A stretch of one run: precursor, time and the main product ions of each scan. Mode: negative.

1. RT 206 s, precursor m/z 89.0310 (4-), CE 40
mass 71.0140, abundance 1.000; mass 87.0087, abundance 0.736

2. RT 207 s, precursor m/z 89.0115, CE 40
mass 71.0140, abundance 1.000

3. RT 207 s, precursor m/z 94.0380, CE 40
mass 66.0349, abundance 0.040; mass 66.0429, abundance 0.031; mass 75.9906, abundance 0.018; mass 76.9701, abundance 0.142; mass 94.0380, abundance 1.000

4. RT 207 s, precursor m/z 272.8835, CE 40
mass 61.9882, abundance 0.031; mass 99.9259, abundance 0.040; mass 116.9286, abundance 1.000; mass 236.8626, abundance 0.036; mass 254.8736, abundance 0.035; mass 272.8839, abundance 0.297

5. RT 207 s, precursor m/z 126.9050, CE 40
mass 75.9463, abundance 0.011; mass 82.8573, abundance 0.011; mass 126.9051, abundance 1.000

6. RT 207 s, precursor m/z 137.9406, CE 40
mass 108.0217, abundance 1.000; mass 111.9374, abundance 0.276; mass 137.9400, abundance 0.090

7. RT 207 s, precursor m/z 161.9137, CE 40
mass 115.9208, abundance 1.000; mass 144.8916, abundance 0.051; mass 161.9137, abundance 0.147

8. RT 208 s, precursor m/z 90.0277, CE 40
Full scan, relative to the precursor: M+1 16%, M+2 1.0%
mass 54.1773, abundance 0.038; mass 81.5136, abundance 0.045; mass 84.5274, abundance 0.040; mass 90.0279, abundance 1.000

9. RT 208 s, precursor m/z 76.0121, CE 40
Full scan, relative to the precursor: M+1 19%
mass 58.7377, abundance 0.207; mass 60.3877, abundance 0.184; mass 60.9668, abundance 0.452; mass 71.3821, abundance 0.213; mass 76.0121, abundance 1.000

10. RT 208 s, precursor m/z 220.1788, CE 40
mass 59.0136, abundance 0.015; mass 71.0139, abundance 0.011; mass 88.0406, abundance 0.026; mass 130.9806, abundance 0.032; mass 146.0823, abundance 0.011; mass 148.0531, abundance 0.087; mass 148.0864, abundance 0.015; mass 148.9913, abundance 0.169; mass 205.1236, abundance 0.342; mass 220.1792, abundance 1.000

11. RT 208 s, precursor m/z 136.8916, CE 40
mass 65.0016, abundance 0.039; mass 89.9858, abundance 0.017; mass 93.0343, abundance 0.032; mass 99.8977, abundance 0.016; mass 99.9260, abundance 0.047; mass 104.1097, abundance 0.017; mass 117.0170, abundance 0.019; mass 136.8918, abundance 1.000

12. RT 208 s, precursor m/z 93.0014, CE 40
mass 65.0397, abundance 1.000; mass 73.0116, abundance 0.329; mass 74.9908, abundance 0.639; mass 76.9878, abundance 0.532; mass 93.0016, abundance 0.249

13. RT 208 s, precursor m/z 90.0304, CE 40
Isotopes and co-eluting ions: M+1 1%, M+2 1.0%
mass 72.0174, abundance 0.036; mass 88.0123, abundance 0.026; mass 90.0278, abundance 1.000

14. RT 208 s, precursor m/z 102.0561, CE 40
mass 59.0137, abundance 1.000; mass 73.0298, abundance 0.464; mass 102.0563, abundance 0.753

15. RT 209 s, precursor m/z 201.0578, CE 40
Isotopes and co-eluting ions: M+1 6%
mass 115.0208, abundance 1.000; mass 201.0579, abundance 0.541

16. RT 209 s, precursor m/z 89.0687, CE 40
mass 53.7232, abundance 0.748; mass 57.2503, abundance 0.843; mass 70.4677, abundance 0.776; mass 71.0140, abundance 1.000; mass 72.4619, abundance 0.909

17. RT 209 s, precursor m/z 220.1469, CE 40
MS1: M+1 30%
mass 55.0444, abundance 0.008; mass 59.0136, abundance 0.009; mass 88.0402, abundance 0.024; mass 90.0445, abundance 0.012; mass 130.9810, abundance 0.009; mass 148.0531, abundance 0.067; mass 148.0869, abundance 0.014; mass 148.9913, abundance 0.056; mass 205.1237, abundance 0.319; mass 220.1472, abundance 1.000

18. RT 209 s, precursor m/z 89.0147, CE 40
mass 71.0138, abundance 1.000; mass 87.0089, abundance 0.765

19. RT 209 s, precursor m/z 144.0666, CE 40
mass 99.9259, abundance 1.000; mass 118.9660, abundance 0.373

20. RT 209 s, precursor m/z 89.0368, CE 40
mass 71.0139, abundance 1.000; mass 87.0089, abundance 0.656

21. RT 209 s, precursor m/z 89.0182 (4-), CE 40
mass 71.0139, abundance 1.000; mass 78.8205, abundance 0.661; mass 87.0089, abundance 0.659; mass 93.8704, abundance 0.622; mass 120.0182, abundance 0.596; mass 133.4841, abundance 0.529; mass 152.8133, abundance 0.549; mass 170.5903, abundance 0.603; mass 170.9709, abundance 0.651; mass 231.8980, abundance 0.605

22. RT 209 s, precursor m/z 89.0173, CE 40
mass 50.8141, abundance 0.772; mass 53.5836, abundance 0.881; mass 61.2755, abundance 0.832; mass 61.5177, abundance 0.759; mass 70.5196, abundance 0.892; mass 73.9577, abundance 0.862; mass 74.7566, abundance 1.000

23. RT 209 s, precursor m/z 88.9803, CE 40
mass 52.1194, abundance 0.926; mass 52.6619, abundance 0.774; mass 52.8740, abundance 1.000; mass 73.7234, abundance 0.845

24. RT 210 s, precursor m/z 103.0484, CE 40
mass 50.8670, abundance 0.066; mass 59.0137, abundance 1.000; mass 59.2345, abundance 0.071

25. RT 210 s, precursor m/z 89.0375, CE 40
mass 71.0139, abundance 1.000; mass 87.0088, abundance 0.895

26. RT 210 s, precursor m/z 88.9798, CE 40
mass 59.8238, abundance 0.757; mass 87.0085, abundance 1.000

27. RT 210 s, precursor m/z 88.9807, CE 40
mass 71.0140, abundance 1.000; mass 87.0089, abundance 0.666

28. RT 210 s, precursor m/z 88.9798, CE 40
mass 71.0139, abundance 1.000; mass 87.0088, abundance 0.640

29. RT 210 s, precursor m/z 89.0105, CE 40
mass 71.0139, abundance 1.000; mass 87.0089, abundance 0.684

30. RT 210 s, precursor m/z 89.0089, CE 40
mass 71.0139, abundance 1.000; mass 87.0089, abundance 0.713

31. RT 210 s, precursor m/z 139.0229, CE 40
mass 109.0251, abundance 0.731; mass 110.1065, abundance 0.188; mass 115.9210, abundance 0.615; mass 139.0233, abundance 1.000

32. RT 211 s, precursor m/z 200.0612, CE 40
mass 99.9259, abundance 0.086; mass 114.0245, abundance 1.000; mass 115.0208, abundance 0.061; mass 200.0615, abundance 0.519

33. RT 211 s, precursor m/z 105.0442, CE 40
mass 57.9707, abundance 0.189; mass 59.0137, abundance 0.583; mass 61.0180, abundance 1.000; mass 105.0445, abundance 0.334

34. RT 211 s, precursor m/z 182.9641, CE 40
mass 95.0142, abundance 0.319; mass 109.0168, abundance 0.338; mass 115.9210, abundance 0.831; mass 123.0089, abundance 0.825; mass 137.0122, abundance 0.371; mass 139.0777, abundance 0.989; mass 153.0071, abundance 1.000

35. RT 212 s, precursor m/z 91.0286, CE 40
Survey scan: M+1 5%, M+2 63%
mass 59.9671, abundance 0.065; mass 74.9908, abundance 1.000; mass 91.0288, abundance 0.277

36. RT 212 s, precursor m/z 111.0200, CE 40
mass 56.6422, abundance 0.100; mass 65.5882, abundance 0.128; mass 81.4973, abundance 0.085; mass 81.7022, abundance 0.096; mass 111.0200, abundance 1.000

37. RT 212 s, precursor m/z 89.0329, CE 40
mass 56.5499, abundance 0.502; mass 58.3981, abundance 0.669; mass 71.0136, abundance 1.000; mass 80.1059, abundance 0.622

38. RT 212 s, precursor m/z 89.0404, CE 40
mass 71.0139, abundance 1.000; mass 87.0088, abundance 0.792

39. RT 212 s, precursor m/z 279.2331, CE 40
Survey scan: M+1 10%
mass 59.0137, abundance 0.006; mass 96.9602, abundance 0.035; mass 199.8518, abundance 0.008; mass 279.2333, abundance 1.000

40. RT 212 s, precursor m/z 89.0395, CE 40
mass 71.0140, abundance 1.000; mass 78.0426, abundance 0.488; mass 87.0092, abundance 0.692

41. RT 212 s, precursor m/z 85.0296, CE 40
mass 84.9513, abundance 1.000; mass 85.0295, abundance 0.681

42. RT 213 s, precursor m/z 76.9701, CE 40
mass 59.9671, abundance 0.026; mass 59.9852, abundance 0.012; mass 61.9640, abundance 0.008; mass 76.9701, abundance 1.000

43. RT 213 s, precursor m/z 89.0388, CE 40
mass 71.0138, abundance 1.000; mass 87.0088, abundance 0.762

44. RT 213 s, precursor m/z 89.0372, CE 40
mass 71.0138, abundance 1.000; mass 87.0088, abundance 0.707

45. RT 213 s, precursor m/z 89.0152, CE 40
mass 71.0138, abundance 1.000; mass 87.0088, abundance 0.701

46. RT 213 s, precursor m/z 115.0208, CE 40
mass 51.0159, abundance 0.063; mass 71.0502, abundance 0.071; mass 97.9314, abundance 1.000; mass 99.1342, abundance 0.067; mass 107.0182, abundance 0.070; mass 115.0206, abundance 0.107

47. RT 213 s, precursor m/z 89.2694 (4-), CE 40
mass 52.5959, abundance 0.855; mass 52.7853, abundance 0.874; mass 53.3665, abundance 0.894; mass 58.1864, abundance 0.870; mass 60.1128, abundance 0.953; mass 65.8055, abundance 0.994; mass 75.6880, abundance 0.861; mass 145.2413, abundance 0.868; mass 217.8843, abundance 1.000; mass 302.0132, abundance 0.897

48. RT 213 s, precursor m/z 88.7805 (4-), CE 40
mass 71.0139, abundance 1.000; mass 72.8839, abundance 0.481; mass 75.8312, abundance 0.455; mass 78.4902, abundance 0.542; mass 81.4247, abundance 0.442; mass 87.0089, abundance 0.652; mass 121.2298, abundance 0.544; mass 230.8182, abundance 0.638; mass 295.7774, abundance 0.534; mass 341.3040, abundance 0.465

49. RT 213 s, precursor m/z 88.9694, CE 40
mass 71.0135, abundance 1.000; mass 79.0993, abundance 0.716; mass 87.0086, abundance 0.813

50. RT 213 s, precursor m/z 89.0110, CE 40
mass 71.0138, abundance 1.000; mass 87.0087, abundance 0.683

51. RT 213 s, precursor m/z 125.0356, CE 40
mass 53.3388, abundance 0.505; mass 69.6418, abundance 0.559; mass 100.1368, abundance 0.631; mass 125.0359, abundance 1.000

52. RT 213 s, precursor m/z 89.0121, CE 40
mass 71.0139, abundance 1.000; mass 72.9931, abundance 0.149; mass 87.0088, abundance 0.754

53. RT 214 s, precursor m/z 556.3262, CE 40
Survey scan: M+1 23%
mass 78.9589, abundance 0.594; mass 111.9567, abundance 0.154; mass 125.0006, abundance 0.394; mass 152.9964, abundance 0.597; mass 232.1605, abundance 0.169; mass 255.2334, abundance 1.000; mass 409.2363, abundance 0.701

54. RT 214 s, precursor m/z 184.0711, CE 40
mass 138.0658, abundance 0.037; mass 140.0814, abundance 1.000; mass 184.0712, abundance 0.743

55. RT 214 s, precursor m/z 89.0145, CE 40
mass 60.2661, abundance 0.476; mass 71.0138, abundance 1.000; mass 86.0303, abundance 0.451

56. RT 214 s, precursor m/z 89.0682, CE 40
mass 63.1515, abundance 0.704; mass 64.3141, abundance 0.703; mass 71.0139, abundance 1.000

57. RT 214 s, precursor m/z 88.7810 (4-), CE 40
mass 71.0139, abundance 1.000; mass 87.0086, abundance 0.906; mass 108.9793, abundance 0.582; mass 123.2372, abundance 0.578

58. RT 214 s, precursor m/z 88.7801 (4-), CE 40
mass 71.0142, abundance 0.590; mass 83.6535, abundance 0.459; mass 87.0087, abundance 1.000; mass 92.0555, abundance 0.430; mass 174.3961, abundance 0.452; mass 226.9910, abundance 0.459

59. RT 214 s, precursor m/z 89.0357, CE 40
mass 71.0139, abundance 1.000; mass 87.0087, abundance 0.998

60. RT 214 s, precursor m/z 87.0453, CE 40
mass 87.0087, abundance 1.000; mass 87.0453, abundance 0.835

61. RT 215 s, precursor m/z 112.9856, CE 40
mass 68.9958, abundance 1.000; mass 112.9856, abundance 0.035

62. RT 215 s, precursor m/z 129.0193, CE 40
mass 67.7906, abundance 0.893; mass 104.3797, abundance 0.849; mass 109.8321, abundance 1.000

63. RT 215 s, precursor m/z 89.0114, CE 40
mass 69.9101, abundance 0.573; mass 71.0137, abundance 1.000; mass 87.0084, abundance 0.862

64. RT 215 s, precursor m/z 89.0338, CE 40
mass 71.0139, abundance 1.000; mass 72.9933, abundance 0.150; mass 87.0087, abundance 0.796

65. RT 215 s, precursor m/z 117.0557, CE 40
mass 99.9258, abundance 1.000

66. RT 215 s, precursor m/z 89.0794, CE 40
mass 106.4466, abundance 0.813; mass 106.7229, abundance 0.804; mass 108.6840, abundance 0.806; mass 113.9080, abundance 1.000; mass 128.1317, abundance 0.743; mass 137.8687, abundance 0.910; mass 236.6620, abundance 0.890; mass 389.7884, abundance 0.939

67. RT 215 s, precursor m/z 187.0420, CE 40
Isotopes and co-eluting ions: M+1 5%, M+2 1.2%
mass 71.0139, abundance 0.035; mass 115.0208, abundance 0.633; mass 187.0420, abundance 1.000

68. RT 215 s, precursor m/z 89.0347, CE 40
mass 53.0001, abundance 0.557; mass 71.0138, abundance 1.000; mass 77.9188, abundance 0.578; mass 87.0088, abundance 0.914

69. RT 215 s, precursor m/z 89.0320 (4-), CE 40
mass 52.4866, abundance 0.500; mass 71.0137, abundance 1.000; mass 76.8783, abundance 0.536; mass 87.0089, abundance 0.913; mass 96.6963, abundance 0.515; mass 104.8590, abundance 0.573; mass 286.9904, abundance 0.607

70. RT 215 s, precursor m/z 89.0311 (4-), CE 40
mass 58.9369, abundance 0.592; mass 63.3276, abundance 0.574; mass 65.4444, abundance 0.583; mass 71.0139, abundance 1.000; mass 73.4846, abundance 0.556; mass 75.2962, abundance 0.535; mass 87.0087, abundance 0.952; mass 115.0438, abundance 0.605; mass 201.0653, abundance 0.583; mass 287.2647, abundance 0.552

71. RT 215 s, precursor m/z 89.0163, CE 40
mass 71.0138, abundance 1.000; mass 87.0089, abundance 0.691

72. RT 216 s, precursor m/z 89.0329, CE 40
mass 71.0138, abundance 1.000; mass 87.0089, abundance 0.709

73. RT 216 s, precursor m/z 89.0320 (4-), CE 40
mass 71.0139, abundance 1.000; mass 87.0088, abundance 0.687

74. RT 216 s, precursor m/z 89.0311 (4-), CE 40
mass 71.0139, abundance 1.000; mass 87.0089, abundance 0.781

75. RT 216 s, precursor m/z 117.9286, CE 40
mass 89.0311, abundance 0.006; mass 100.9259, abundance 0.293; mass 117.9287, abundance 1.000

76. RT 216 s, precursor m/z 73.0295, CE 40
mass 72.9931, abundance 0.058; mass 73.0295, abundance 1.000

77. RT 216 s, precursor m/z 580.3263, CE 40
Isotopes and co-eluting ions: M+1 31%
mass 78.9590, abundance 1.000; mass 125.0020, abundance 0.150; mass 152.9961, abundance 0.849; mass 161.1843, abundance 0.153; mass 226.1947, abundance 0.233; mass 279.2349, abundance 0.774; mass 298.3083, abundance 0.159; mass 304.2531, abundance 0.302; mass 433.2365, abundance 0.849; mass 459.2525, abundance 0.271

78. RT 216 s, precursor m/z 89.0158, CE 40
mass 55.2161, abundance 0.488; mass 66.2352, abundance 0.523; mass 68.1969, abundance 0.495; mass 71.0137, abundance 1.000; mass 76.4797, abundance 0.494

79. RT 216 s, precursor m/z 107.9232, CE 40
mass 99.9258, abundance 1.000; mass 100.9259, abundance 0.062; mass 107.9238, abundance 0.027

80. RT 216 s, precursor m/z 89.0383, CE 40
mass 71.0138, abundance 1.000; mass 87.0087, abundance 0.724

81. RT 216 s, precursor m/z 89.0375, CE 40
mass 71.0139, abundance 1.000; mass 87.0089, abundance 0.604

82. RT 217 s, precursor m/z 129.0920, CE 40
mass 71.5774, abundance 0.076; mass 73.7494, abundance 0.075; mass 84.0398, abundance 0.072; mass 94.7121, abundance 0.077; mass 129.0923, abundance 1.000

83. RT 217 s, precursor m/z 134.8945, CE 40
mass 67.9292, abundance 0.007; mass 93.0345, abundance 0.014; mass 99.9258, abundance 0.055; mass 134.8947, abundance 1.000

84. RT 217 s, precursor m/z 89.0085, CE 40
mass 61.0818, abundance 0.369; mass 71.0137, abundance 1.000; mass 87.0087, abundance 0.681

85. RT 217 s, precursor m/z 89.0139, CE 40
mass 68.2532, abundance 0.338; mass 69.2702, abundance 0.361; mass 71.0138, abundance 1.000; mass 87.0086, abundance 0.369

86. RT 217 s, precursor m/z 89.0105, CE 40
mass 71.0138, abundance 1.000; mass 87.0089, abundance 0.735

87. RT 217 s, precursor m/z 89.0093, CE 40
mass 71.0139, abundance 1.000; mass 87.0089, abundance 0.772

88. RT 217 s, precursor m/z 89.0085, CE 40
mass 71.0138, abundance 1.000; mass 87.0088, abundance 0.688

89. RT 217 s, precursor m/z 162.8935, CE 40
mass 115.9208, abundance 0.012; mass 116.9209, abundance 0.163; mass 119.0502, abundance 0.118; mass 133.0662, abundance 0.029; mass 135.0456, abundance 0.007; mass 145.8906, abundance 0.071; mass 162.8936, abundance 1.000

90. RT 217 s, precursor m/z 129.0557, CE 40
mass 54.0558, abundance 0.841; mass 55.2205, abundance 0.832; mass 71.1753, abundance 1.000; mass 73.1429, abundance 0.940

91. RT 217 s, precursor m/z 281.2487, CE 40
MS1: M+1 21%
mass 61.9883, abundance 0.008; mass 281.2488, abundance 1.000

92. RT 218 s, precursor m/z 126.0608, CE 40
mass 56.4023, abundance 0.960; mass 80.8597, abundance 0.751; mass 104.7458, abundance 1.000

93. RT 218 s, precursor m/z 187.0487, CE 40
mass 71.0137, abundance 0.039; mass 115.0208, abundance 1.000

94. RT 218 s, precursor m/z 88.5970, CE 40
mass 71.0139, abundance 1.000; mass 76.7222, abundance 0.404; mass 85.7306, abundance 0.318; mass 87.0088, abundance 0.469

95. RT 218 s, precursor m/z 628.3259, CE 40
mass 53.9696, abundance 0.743; mass 69.0891, abundance 0.783; mass 78.9592, abundance 1.000; mass 82.0463, abundance 0.824; mass 176.0551, abundance 0.792; mass 391.3898, abundance 0.865

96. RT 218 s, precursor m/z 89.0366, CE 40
mass 71.0136, abundance 0.775; mass 87.0088, abundance 1.000

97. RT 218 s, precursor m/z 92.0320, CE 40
mass 59.9669, abundance 0.119; mass 60.9667, abundance 0.068; mass 74.9906, abundance 0.233; mass 75.9902, abundance 1.000; mass 75.9942, abundance 0.141; mass 92.0318, abundance 0.414

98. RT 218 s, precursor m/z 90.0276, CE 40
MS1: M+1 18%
mass 51.2051, abundance 0.044; mass 85.3940, abundance 0.046; mass 90.0277, abundance 1.000

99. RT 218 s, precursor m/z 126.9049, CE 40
mass 126.9050, abundance 1.000; mass 126.9264, abundance 0.007

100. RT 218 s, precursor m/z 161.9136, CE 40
mass 61.9883, abundance 0.021; mass 115.9207, abundance 1.000; mass 144.8912, abundance 0.020; mass 161.9137, abundance 0.152

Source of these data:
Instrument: Thermo Q Exactive HF-X Orbitrap
Preparation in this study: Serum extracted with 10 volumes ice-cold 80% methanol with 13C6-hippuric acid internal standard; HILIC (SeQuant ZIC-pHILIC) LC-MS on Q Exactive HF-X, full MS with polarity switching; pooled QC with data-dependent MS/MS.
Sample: run type: pooled QC; method: negative ion data-dependent MS/MS; material: Blood (serum); chromatography: HILIC; SeQuant ZIC- pHILIC (150 x 2.1mm,5um)
Data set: Aromatic Microbial Metabolite Hippuric Acid Potentiates Pro-Inflammatory Responses in Macrophages through TLR-MyD88 Signaling and Lipid Remodeling - Non-targeted metabolomics of C57BL/6 mice infected with Escherichia coli
